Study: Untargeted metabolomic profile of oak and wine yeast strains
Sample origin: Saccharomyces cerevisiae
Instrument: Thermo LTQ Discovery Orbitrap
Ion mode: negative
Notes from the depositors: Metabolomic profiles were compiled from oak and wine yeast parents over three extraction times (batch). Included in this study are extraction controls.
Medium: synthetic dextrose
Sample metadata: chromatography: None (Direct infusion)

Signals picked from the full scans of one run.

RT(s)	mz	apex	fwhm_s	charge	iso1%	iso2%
4	168.028	2.9e5	3	-	-	-
4	141.018	1.3e5	2	-	-	-
4	167.045	1.0e5	2	-	-	-
4	173.105	1.0e5	3	-	-	-
4	283.030	9.3e4	1	-	-	-
4	153.017	7.4e4	2	-	-	-
4	321.211	5.8e4	12	-	-	-
5	307.195	1.6e6	6	1	11	5
5	367.106	1.1e6	2	-	-	-
5	293.180	1.0e6	8	-	-	-
5	279.164	7.3e5	6	-	-	-
5	306.077	3.2e5	10	-	-	-
5	366.109	2.6e5	2	-	-	-
5	337.206	1.8e5	8	-	-	-
5	299.006	1.6e5	8	-	-	-
5	323.190	1.4e5	6	-	-	-
5	328.059	1.0e5	3	-	-	-
5	326.110	9.6e4	1	-	-	-
5	178.973	6.7e4	3	-	-	-
5	139.008	6.2e4	3	-	-	-
5	265.021	4.8e4	3	-	-	-
5	425.259	4.8e4	7	-	-	-
5	479.070	9.0e4	5	-	-	-
5	174.947	7.0e4	11	-	-	-
5	289.033	3.8e4	9	-	-	-
5	175.062	2.7e4	3	-	-	-
5	66.086	2.6e4	5	-	-	-
6	379.069	2.0e5	3	-	-	-
6	285.010	1.6e5	3	-	-	-
6	238.892	1.2e5	4	-	-	-
6	265.012	1.1e5	3	-	-	-
6	265.996	1.1e5	10	-	-	-
6	266.152	9.6e4	9	-	-	-
6	335.080	5.7e4	2	-	-	-
6	399.733	3.9e4	11	-	-	-
6	284.014	3.8e4	3	-	-	-
6	96.961	1.5e7	2	-	-	-
6	178.964	2.1e5	10	-	-	-
6	374.816	9.7e4	8	-	-	-
6	208.974	7.7e4	7	-	-	-
6	156.927	6.7e4	7	-	-	-
6	358.842	5.7e4	6	-	-	-
6	191.020	4.9e4	8	-	-	-
6	254.876	3.9e4	2	-	-	-
6	399.748	3.3e4	4	-	-	-
6	378.973	3.2e4	4	-	-	-
7	336.860	2.7e5	5	-	-	-
7	174.938	1.2e5	8	-	-	-
7	294.039	4.9e4	8	-	-	-
7	117.037	4.8e4	11	-	-	-
7	280.986	4.2e4	3	-	-	-
7	356.991	4.0e4	3	-	-	-
7	216.910	2.6e6	6	-	-	-
7	265.148	8.5e5	8	-	-	-
7	98.965	1.3e5	6	-	-	-
7	297.153	8.7e4	8	-	-	-
7	280.168	8.5e4	5	-	-	-
7	132.997	7.4e4	8	-	-	-
7	326.188	7.4e4	10	-	-	-
7	81.954	6.2e4	5	-	-	-
7	114.057	5.3e4	8	-	-	-
7	456.809	4.0e4	3	-	-	-
7	148.992	3.6e4	7	-	-	-
8	281.249	5.4e5	7	1	20	-
8	131.083	4.3e5	13	-	-	-
8	314.877	1.8e5	3	-	-	-
8	218.906	1.8e5	6	-	-	-
8	199.171	1.5e5	6	-	-	-
8	130.088	1.5e5	8	-	-	-
8	294.183	1.4e5	7	-	-	-
8	269.249	1.0e5	8	-	-	-
8	272.089	7.7e4	10	-	-	-
8	234.883	7.3e4	7	-	-	-
8	571.290	6.9e4	7	-	-	-
8	426.026	4.2e4	8	-	-	-
8	283.265	2.8e6	11	1	16	2
8	79.958	2.1e6	6	-	-	-
8	78.959	3.8e5	8	-	-	-
8	352.834	3.1e5	6	-	-	-
8	271.228	2.3e5	6	1	15	-
8	338.989	1.8e5	7	-	-	-
8	241.218	1.3e5	7	-	-	-
8	91.041	1.2e5	8	-	-	-
8	297.244	9.5e4	6	-	-	-
8	244.014	8.4e4	6	-	-	-
8	195.927	8.0e4	3	-	-	-
8	87.009	7.8e4	5	-	-	-
8	118.981	7.7e4	11	-	-	-
8	488.756	6.9e4	7	-	-	-
8	195.803	6.6e4	3	-	-	-
8	196.932	6.3e4	6	-	-	-
8	450.801	5.0e4	2	-	-	-
8	223.029	4.9e4	13	-	-	-
8	267.144	4.1e4	7	-	-	-
8	164.072	3.5e4	4	-	-	-
9	96.961	1.7e7	2	-	-	-
9	194.928	5.1e6	4	-	-	-
9	255.233	3.3e6	7	1	16	-
9	227.202	1.9e6	6	1	13	-
9	98.956	7.4e5	7	-	-	-
9	196.924	3.5e5	4	-	-	-
9	311.169	3.2e5	9	1	20	-
9	299.260	3.2e5	7	1	17	-
9	101.025	2.9e5	13	-	-	-
9	253.218	2.2e5	7	1	18	-
9	71.014	1.9e5	13	-	-	-
9	339.200	1.8e5	7	-	-	-
9	259.023	1.8e5	9	-	-	-
9	330.851	1.5e5	4	-	-	-
9	171.140	1.4e5	7	-	-	-
9	59.014	1.3e5	12	-	-	-
9	97.960	1.2e5	6	-	-	-
9	88.041	9.6e4	8	-	-	-
9	143.047	8.6e4	10	-	-	-
9	354.830	7.0e4	4	-	-	-
9	269.213	6.8e4	7	-	-	-
9	276.112	6.2e4	7	-	-	-
9	251.097	5.0e4	17	-	-	-
9	338.856	3.9e4	4	-	-	-
9	138.981	3.9e4	10	-	-	-
9	205.036	3.1e4	7	-	-	-
9	232.884	1.8e6	6	-	-	-
9	194.937	8.3e5	6	-	-	-
9	325.185	3.7e5	9	-	-	-
9	128.036	3.5e5	11	-	-	-
9	216.919	3.0e5	10	-	-	-
9	368.808	1.4e5	5	-	-	-
9	85.030	1.1e5	11	-	-	-
9	472.782	9.6e4	4	-	-	-
9	95.014	5.8e4	7	-	-	-
9	171.007	4.8e4	9	-	-	-
9	218.914	3.8e4	5	-	-	-
9	282.953	3.4e4	4	-	-	-
10	404.045	1.8e5	7	-	-	-
10	234.879	9.3e4	6	-	-	-
10	224.948	8.1e4	9	-	-	-
10	243.030	7.5e4	7	-	-	-
10	313.045	2.5e4	6	-	-	-
10	96.961	1.4e7	2	-	-	-
10	272.056	2.3e5	8	-	-	-
10	495.043	1.1e5	6	-	-	-
10	116.072	8.3e4	5	-	-	-
10	184.986	5.3e4	6	-	-	-
10	132.087	3.6e4	5	-	-	-
11	113.025	3.3e5	13	-	-	-
11	111.009	3.0e5	9	-	-	-
11	393.085	1.4e5	4	-	-	-
11	434.930	1.1e5	9	-	-	-
11	390.790	7.7e4	9	-	-	-
11	280.986	5.3e4	6	-	-	-
11	378.073	4.4e4	9	-	-	-
11	129.020	4.3e4	9	-	-	-
11	699.858	4.2e4	6	-	-	-
11	187.025	4.0e4	6	-	-	-
11	357.071	3.3e4	4	-	-	-
11	96.961	1.2e7	3	-	-	-
11	321.064	1.6e5	4	-	-	-
11	303.952	9.8e4	6	-	-	-
11	125.025	9.8e4	5	-	-	-
11	87.009	8.6e4	5	-	-	-
11	115.041	8.5e4	12	-	-	-
11	450.903	7.4e4	7	-	-	-
11	363.111	7.0e4	9	-	-	-
11	292.822	5.5e4	8	-	-	-
11	775.467	4.6e4	8	-	-	-
11	195.790	3.8e4	6	-	-	-
11	133.015	2.9e4	3	-	-	-
12	277.024	1.0e6	6	1	6	-
12	232.893	2.7e5	9	-	-	-
12	326.110	1.8e5	4	-	-	-
12	254.866	1.5e5	10	-	-	-
12	281.970	6.5e4	6	-	-	-
12	254.959	6.4e4	8	-	-	-
12	146.046	2.2e6	8	1	6	-
12	132.031	4.8e5	5	-	-	-
12	277.033	2.9e5	7	1	16	-
12	174.089	2.8e5	12	-	-	-
12	314.980	1.3e5	11	-	-	-
12	168.991	1.1e5	12	-	-	-
12	335.080	8.0e4	4	-	-	-
12	206.938	7.7e4	10	-	-	-
12	229.012	6.0e4	10	-	-	-
12	232.903	4.1e4	11	-	-	-
12	243.039	3.8e4	5	-	-	-
13	102.057	5.0e5	11	-	-	-
13	366.109	3.5e5	4	-	-	-
13	247.064	1.2e5	4	-	-	-
13	108.997	9.6e4	7	-	-	-
13	270.840	8.5e4	8	-	-	-
13	187.043	6.6e4	6	-	-	-
13	344.033	6.2e4	7	-	-	-
13	205.053	5.8e4	8	-	-	-
13	157.032	4.0e4	4	-	-	-
13	115.004	4.0e4	6	-	-	-
13	126.906	4.0e4	6	-	-	-
13	99.008	3.4e4	4	-	-	-
13	175.062	3.2e4	5	-	-	-
13	367.106	1.8e6	4	1	11	-
13	118.943	1.2e5	14	-	-	-
13	307.085	1.0e5	4	-	-	-
